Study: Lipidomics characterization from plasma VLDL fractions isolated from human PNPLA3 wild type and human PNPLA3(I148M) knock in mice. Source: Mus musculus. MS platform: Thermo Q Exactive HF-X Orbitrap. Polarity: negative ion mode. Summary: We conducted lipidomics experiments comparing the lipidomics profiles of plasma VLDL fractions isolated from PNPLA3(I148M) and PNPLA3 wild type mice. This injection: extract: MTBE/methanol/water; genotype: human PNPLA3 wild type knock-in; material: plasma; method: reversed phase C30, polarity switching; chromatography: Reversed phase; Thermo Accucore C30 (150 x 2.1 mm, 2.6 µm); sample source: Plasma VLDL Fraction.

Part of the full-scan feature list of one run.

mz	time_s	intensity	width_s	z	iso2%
273.1207	1379	1.6e5	54	-	-
249.0097	1379	1.4e5	4	-	-
244.1068	1379	1.1e5	62	-	-
1029.8753	1379	9.8e4	7	-	-
269.1399	1380	1.3e5	24	-	-
542.8556	1380	1.2e5	18	-	-
719.5876	1380	9.8e4	14	-	-
250.1601	1380	9.4e4	40	-	-
737.7029	1380	7.9e4	8	-	-
714.6245	1380	6.5e4	13	-	-
472.9108	1381	1.1e5	12	-	-
255.1098	1381	1.0e5	17	-	-
247.7946	1381	9.5e4	16	-	-
852.9648	1381	1.2e5	18	-	-
237.0877	1381	9.5e4	13	-	-
308.9163	1381	9.4e4	23	-	-
514.9217	1382	1.0e5	61	-	-
301.5252	1382	8.3e4	27	-	-
570.8903	1382	6.7e4	4	-	-
201.1494	1383	6.0e4	8	-	-
358.0866	1384	1.1e5	43	-	-
362.8763	1384	1.1e5	5	-	-
466.9448	1384	1.0e5	36	-	-
840.9481	1384	7.7e4	11	-	-
681.6406	1385	1.3e5	35	-	-
691.6985	1385	1.1e5	15	-	-
623.5996	1385	9.4e4	10	-	-
727.6009	1385	8.5e4	12	-	-
807.7812	1386	2.1e5	11	-	-
598.5490	1386	1.2e5	27	-	-
262.1237	1386	1.0e5	26	-	-
231.0485	1386	9.6e4	7	-	-
440.4196	1386	9.2e4	12	-	-
385.1345	1386	8.3e4	6	-	-
202.9179	1387	6.8e4	18	-	-
793.6296	1388	1.3e5	15	-	-
345.9829	1388	9.4e4	10	-	-
267.0104	1388	9.3e4	4	-	-
626.5800	1388	8.8e4	10	-	-
838.9490	1389	1.1e5	35	-	-
344.0908	1389	1.0e5	4	-	-
201.1130	1389	9.7e4	11	-	-
439.8892	1389	7.5e4	5	-	-
221.1544	1389	1.0e5	23	-	-
736.5863	1389	9.8e4	47	-	-
669.6287	1389	9.6e4	12	-	-
737.7027	1389	8.2e4	6	-	-
506.8727	1389	7.6e4	12	-	-
246.1210	1389	7.4e4	5	-	-
641.5976	1390	9.1e4	25	-	-
556.8711	1390	8.8e4	11	-	-
250.9808	1391	1.2e5	8	-	-
490.8591	1391	8.8e4	9	-	-
371.1684	1391	8.6e4	6	-	-
243.0604	1392	1.2e5	29	-	-
578.8700	1393	1.1e5	20	-	-
399.9599	1393	9.5e4	13	-	-
249.1200	1393	9.0e4	15	-	-
208.0492	1393	7.5e4	5	-	-
315.0820	1394	1.2e5	36	-	-
249.2191	1394	9.9e4	10	-	-
257.9395	1395	1.2e5	25	-	-
300.9760	1395	8.8e4	7	-	-
262.9895	1396	1.1e5	9	-	-
249.2136	1396	1.1e5	7	-	-
854.9611	1396	1.0e5	10	-	-
735.7246	1396	1.0e5	7	-	-
331.1131	1396	8.2e4	7	-	-
497.4403	1396	1.1e5	12	-	-
705.7140	1396	9.7e4	12	-	-
435.8945	1396	8.2e4	5	-	-
315.1034	1397	1.1e5	10	-	-
317.9655	1397	1.0e5	14	-	-
780.7525	1398	1.6e5	38	-	-
249.0099	1398	1.4e5	7	-	-
247.0941	1398	1.2e5	63	-	-
472.9132	1398	6.3e4	4	-	-
394.9759	1398	5.7e4	7	-	-
919.9058	1399	1.5e5	46	-	-
236.9299	1399	1.2e5	23	-	-
649.6516	1399	1.2e5	14	-	-
621.6201	1399	9.1e4	6	-	-
421.9427	1399	8.6e4	6	-	-
303.1316	1399	8.6e4	5	-	-
257.1256	1399	8.6e4	23	-	-
426.4042	1399	8.0e4	9	-	-
584.9067	1399	7.3e4	5	-	-
229.9376	1400	6.6e4	7	-	-
508.8689	1400	6.2e4	16	-	-
691.6989	1401	1.2e5	15	-	-
460.8917	1401	1.1e5	21	-	-
719.7307	1401	9.9e4	10	-	-
426.9511	1402	1.2e5	62	-	-
744.5983	1402	9.2e4	16	-	-
231.0489	1402	8.1e4	26	-	-
606.8493	1402	7.7e4	15	-	-
697.6608	1402	7.6e4	12	-	-
635.6362	1403	1.2e5	14	-	-
501.4409	1403	7.9e4	6	-	-
920.9100	1403	7.4e4	6	-	-
264.9344	1403	9.8e4	6	-	-
378.9186	1403	8.6e4	5	-	-
486.9522	1403	8.1e4	11	-	-
763.7554	1403	7.3e4	6	-	-
506.8725	1404	9.6e4	22	-	-
553.5027	1404	9.6e4	18	-	-
808.7842	1405	1.4e5	44	-	-
278.1110	1405	1.4e5	34	-	-
224.9946	1405	1.3e5	7	-	-
710.6492	1405	1.1e5	4	-	-
249.0231	1405	8.8e4	8	-	-
362.8761	1406	1.0e5	7	-	-
245.9888	1406	7.3e4	11	-	-
598.5491	1407	1.1e5	10	-	-
510.4976	1407	9.4e4	23	-	-
300.1315	1407	7.6e4	7	-	-
793.6299	1408	1.5e5	40	-	-
241.0946	1408	1.4e5	10	-	-
249.1497	1408	1.4e5	51	-	-
262.9893	1408	1.1e5	8	-	-
466.9448	1408	9.8e4	26	-	-
239.1293	1408	8.4e4	10	-	-
613.5669	1408	8.4e4	21	-	-
265.1477	1408	7.7e4	14	-	-
863.8437	1409	1.7e5	64	-	-
496.4826	1409	1.3e5	22	-	-
333.9385	1409	1.1e5	23	-	-
221.1544	1409	1.0e5	10	-	-
262.0751	1410	1.3e5	45	-	-
243.1173	1410	1.1e5	7	-	-
277.1445	1410	9.6e4	7	-	-
383.3536	1410	9.5e4	12	-	-
249.1176	1410	1.1e5	8	-	-
230.0414	1410	9.6e4	32	-	-
237.0878	1410	8.4e4	23	-	-
208.0725	1410	7.6e4	7	-	-
250.9807	1411	1.4e5	14	-	-
521.9149	1411	1.1e5	31	-	-
508.8939	1411	1.1e5	20	-	-
651.6308	1411	8.3e4	12	-	-
294.9535	1411	8.0e4	7	-	-
607.6042	1411	7.9e4	4	-	-
204.9700	1411	7.5e4	18	-	-
227.1150	1411	6.5e4	7	-	-
264.9344	1412	1.0e5	5	-	-
462.3235	1412	9.0e4	9	-	-
484.4465	1412	6.6e4	9	-	-
532.9315	1412	6.1e4	4	-	-
273.1207	1413	1.3e5	14	-	-
556.8710	1413	1.0e5	19	-	-
439.8892	1413	9.5e4	19	-	-
402.9853	1413	7.8e4	10	-	-
224.9948	1414	1.2e5	5	-	-
421.9428	1414	1.1e5	11	-	-
315.1426	1414	9.6e4	5	-	-
679.6617	1414	9.3e4	15	-	-
494.8527	1414	8.4e4	16	-	-
585.5350	1415	9.3e4	31	-	-
253.0890	1415	9.3e4	14	-	-
570.8899	1415	8.9e4	5	-	-
341.1083	1415	7.5e4	5	-	-
486.9520	1415	6.8e4	7	-	-
311.1692	1416	1.6e5	91	-	-
681.6404	1416	1.5e5	36	-	-
714.6247	1416	1.1e5	12	-	-
300.9763	1416	7.5e4	11	-	-
243.0604	1417	1.0e5	16	-	-
375.1641	1417	7.8e4	6	-	-
341.1585	1417	7.8e4	5	-	-
470.9136	1417	7.3e4	8	-	-
383.3536	1417	9.9e4	6	-	-
542.8549	1417	9.5e4	12	-	-
262.9897	1417	8.2e4	4	-	-
497.4213	1417	6.4e4	6	-	-
250.9644	1418	1.3e5	33	-	-
276.1036	1418	1.1e5	20	-	-
262.1238	1418	1.1e5	14	-	-
371.1687	1418	8.7e4	16	-	-
229.9159	1419	1.2e5	30	-	-
300.1318	1419	8.1e4	10	-	-
454.4356	1420	1.1e5	9	-	-
691.6980	1420	1.1e5	8	-	-
358.0871	1420	9.8e4	10	-	-
202.9179	1420	9.6e4	29	-	-
301.5252	1420	8.7e4	17	-	-
294.0977	1421	1.1e5	5	-	-
510.8816	1421	9.2e4	20	-	-
249.2135	1422	1.0e5	13	-	-
344.0908	1422	9.7e4	8	-	-
269.1400	1422	8.9e4	9	-	-
472.9362	1423	1.3e5	177	-	-
570.5173	1423	1.3e5	64	-	-
710.6497	1423	1.1e5	17	-	-
249.2186	1423	1.0e5	25	-	-
852.9640	1423	1.0e5	9	-	-
378.9187	1423	9.1e4	15	-	-
677.6825	1424	8.3e4	6	-	-
213.0991	1424	8.2e4	31	-	-
497.4402	1424	8.1e4	8	-	-
273.1206	1424	1.3e5	29	-	-
249.1171	1424	9.8e4	18	-	-
594.9638	1425	1.2e5	69	-	-
719.5875	1425	1.1e5	24	-	-
468.4510	1425	1.1e5	17	-	-
669.6284	1425	8.7e4	6	-	-
248.8306	1426	1.0e5	11	-	-
249.0013	1427	1.8e5	4	-	-
224.9953	1427	1.7e5	15	-	-
544.9672	1427	1.1e5	40	-	-
1011.8707	1427	7.9e4	13	-	-
567.5368	1428	1.2e5	35	-	-
333.9386	1428	6.6e4	4	-	-
920.9082	1428	6.6e4	4	-	-
607.6042	1429	1.0e5	17	-	-
362.8759	1429	9.4e4	12	-	-
262.9895	1429	9.0e4	10	-	-
246.1211	1429	8.0e4	11	-	-
621.6200	1429	7.9e4	17	-	-
440.4195	1430	1.1e5	38	-	-
231.0485	1430	7.9e4	19	-	-
262.0752	1431	1.3e5	14	-	-
229.9374	1431	1.1e5	20	-	-
457.1675	1431	1.0e5	20	-	-
315.1035	1431	1.0e5	27	-	-
458.3925	1431	9.2e4	15	-	-
427.1565	1431	9.0e4	14	-	-
765.7340	1431	8.6e4	15	-	-
257.1257	1431	1.2e5	24	-	-
584.8416	1432	9.3e4	6	-	-
705.7142	1432	6.0e4	7	-	-
514.4547	1433	1.6e5	101	-	-
522.9111	1433	1.3e5	12	-	-
485.1627	1433	1.0e5	12	-	-
286.1162	1433	1.0e5	29	-	-
460.8918	1433	9.3e4	6	-	-
606.8486	1433	6.7e4	8	-	-
542.4862	1434	1.6e5	21	-	-
315.1425	1434	1.1e5	17	-	-
304.1268	1434	1.0e5	6	-	-
548.8833	1434	9.7e4	8	-	-
435.8948	1434	8.0e4	9	-	-
230.0415	1435	1.1e5	44	-	-
470.9130	1435	9.0e4	4	-	-
798.6073	1436	2.0e5	45	-	-
317.9657	1436	1.3e5	38	-	-
269.1400	1436	1.2e5	24	-	-
814.6020	1437	1.8e5	57	-	-
598.5487	1437	9.6e4	5	-	-
466.9450	1437	9.2e4	15	-	-
204.9701	1437	8.5e4	5	-	-
237.0877	1437	8.3e4	10	-	-
375.1644	1438	1.4e5	6	-	-
892.8780	1438	1.1e5	25	-	-
626.5809	1438	8.7e4	19	-	-
341.1084	1438	8.2e4	20	-	-
227.0929	1438	6.4e4	7	-	-
467.9482	1438	1.1e5	16	-	-
255.1099	1438	1.1e5	9	-	-
456.8979	1438	8.2e4	6	-	-
439.8893	1439	1.2e5	18	-	-
710.6496	1439	9.9e4	17	-	-
250.1605	1439	9.8e4	10	-	-
329.0715	1439	8.1e4	5	-	-
200.9191	1440	1.1e5	59	-	-
265.1479	1440	9.8e4	8	-	-
244.1068	1440	9.4e4	23	-	-
247.7945	1440	8.4e4	5	-	-
494.9708	1440	8.3e4	7	-	-
246.1213	1440	7.4e4	4	-	-
249.1497	1441	1.4e5	31	-	-
384.0838	1441	1.3e5	11	-	-
744.5993	1441	9.3e4	16	-	-
294.9540	1441	8.2e4	8	-	-
542.8551	1442	1.1e5	12	-	-
570.8903	1442	6.7e4	4	-	-
243.0604	1443	1.1e5	37	-	-
595.5685	1443	8.6e4	8	-	-
494.8525	1443	6.8e4	12	-	-
588.8353	1444	1.2e5	10	-	-
525.4712	1444	1.1e5	18	-	-
496.4828	1444	1.1e5	27	-	-
229.9159	1444	9.4e4	6	-	-
538.5301	1444	8.3e4	6	-	-
378.9184	1445	8.9e4	10	-	-
553.5025	1445	8.6e4	4	-	-
579.5737	1445	8.5e4	4	-	-
472.4083	1445	8.4e4	9	-	-
394.9767	1445	6.9e4	7	-	-
400.1089	1445	9.4e4	14	-	-
237.0876	1445	8.0e4	13	-	-
920.9078	1445	7.6e4	7	-	-
262.0751	1446	1.9e5	17	-	-
426.9852	1446	1.2e5	15	-	-
439.8891	1446	8.5e4	22	-	-
331.1129	1447	9.3e4	10	-	-
578.8694	1447	9.2e4	15	-	-
505.9035	1447	6.6e4	7	-	-
586.8380	1448	1.3e5	113	-	-
947.9378	1448	1.0e5	11	-	-
456.8981	1448	9.9e4	14	-	-
460.8921	1448	9.7e4	6	-	-
212.9877	1448	9.3e4	9	-	-
300.9762	1448	8.4e4	12	-	-
542.8552	1448	8.2e4	25	-	-
247.7944	1448	7.5e4	10	-	-
598.5489	1449	1.3e5	30	-	-
358.0869	1449	1.1e5	16	-	-
248.8277	1449	1.0e5	29	-	-
341.1585	1449	9.9e4	25	-	-
522.9111	1449	9.2e4	8	-	-
315.1035	1449	8.9e4	11	-	-
236.9299	1450	1.3e5	65	-	-
221.1542	1450	1.2e5	19	-	-
385.1347	1450	7.6e4	11	-	-
514.9216	1451	1.1e5	63	-	-
262.9895	1452	1.2e5	6	-	-
249.2134	1452	1.1e5	8	-	-
649.6514	1452	9.2e4	13	-	-
339.2003	1452	8.5e4	6	-	-
429.3574	1452	7.0e4	13	-	-
248.7307	1452	1.9e5	45	-	-
492.8561	1452	1.2e5	83	-	-
267.0104	1452	1.0e5	13	-	-
224.9955	1453	1.8e5	13	-	-
341.1085	1453	7.1e4	6	-	-
793.6305	1454	1.5e5	13	-	-
656.8863	1454	1.2e5	37	-	-
334.9978	1454	1.1e5	9	-	-
586.9037	1454	9.2e4	7	-	-
621.6202	1454	9.2e4	10	-	-
490.8584	1454	7.8e4	6	-	-
525.4714	1455	1.1e5	12	-	-
241.1445	1455	9.8e4	9	-	-
224.9987	1456	1.9e5	4	-	-
262.1238	1456	1.2e5	48	-	-
239.1293	1456	1.2e5	10	-	-
681.6408	1456	1.0e5	15	-	-
304.1267	1456	8.0e4	7	-	-
691.6980	1456	7.5e4	9	-	-
236.1056	1458	1.5e5	169	-	-
836.8149	1458	1.4e5	118	-	-
362.8762	1458	1.2e5	59	-	-
229.9160	1458	1.1e5	11	-	-
371.1688	1458	1.0e5	21	-	-
651.6306	1458	8.2e4	15	-	-
246.1212	1458	8.1e4	10	-	-
724.8742	1458	5.5e4	7	-	-
743.5960	1459	1.8e5	6	-	-
468.4511	1459	1.2e5	27	-	-
249.1183	1459	9.8e4	58	-	-
344.0911	1459	9.8e4	17	-	-
327.0928	1459	8.5e4	8	-	-
613.5663	1459	1.2e5	8	-	-
510.4977	1459	9.9e4	31	-	-
510.8825	1459	9.9e4	35	-	-
384.0837	1459	8.0e4	8	-	-
548.8827	1459	6.0e4	7	-	-
529.4726	1460	1.3e5	33	-	-
641.5989	1460	1.0e5	5	-	-
484.4464	1460	9.3e4	11	-	-
269.1400	1460	9.2e4	12	-	-
507.2077	1461	1.9e5	48	-	-
556.8721	1461	1.2e5	4	-	-
593.5890	1461	1.1e5	36	-	-
315.0820	1461	1.1e5	28	-	-
470.9141	1461	8.4e4	7	-	-
393.1304	1461	7.9e4	5	-	-
460.8919	1461	7.0e4	16	-	-
864.8461	1462	1.4e5	136	-	-
383.3535	1462	1.2e5	26	-	-
244.1067	1462	8.8e4	7	-	-
458.3921	1462	7.8e4	8	-	-
237.0878	1462	7.8e4	5	-	-
947.9372	1462	7.6e4	7	-	-
485.1624	1462	7.1e4	10	-	-
375.1642	1463	1.0e5	17	-	-
250.1602	1463	9.7e4	13	-	-
294.9534	1463	8.7e4	17	-	-
213.0991	1463	8.0e4	13	-	-
208.0726	1463	7.8e4	6	-	-
394.9759	1463	7.5e4	11	-	-
365.1351	1463	7.3e4	7	-	-
737.5816	1463	7.2e4	12	-	-
426.9853	1464	1.1e5	15	-	-
403.0932	1466	2.1e5	27	-	-
762.6028	1466	1.4e5	80	-	-
229.9159	1466	1.1e5	17	-	-
361.1483	1466	1.1e5	8	-	-
574.8842	1466	7.6e4	10	-	-
607.6048	1466	6.9e4	7	-	-
212.9107	1466	6.6e4	10	-	-
250.9808	1466	1.4e5	17	-	-
852.9648	1466	1.3e5	60	-	-
344.0909	1466	1.3e5	17	-	-
247.7946	1466	1.2e5	15	-	-
458.8949	1466	1.1e5	97	-	-
229.1444	1466	5.8e4	19	-	-
257.1256	1467	9.6e4	17	-	-
385.1346	1467	8.8e4	10	-	-
303.1317	1467	8.4e4	6	-	-
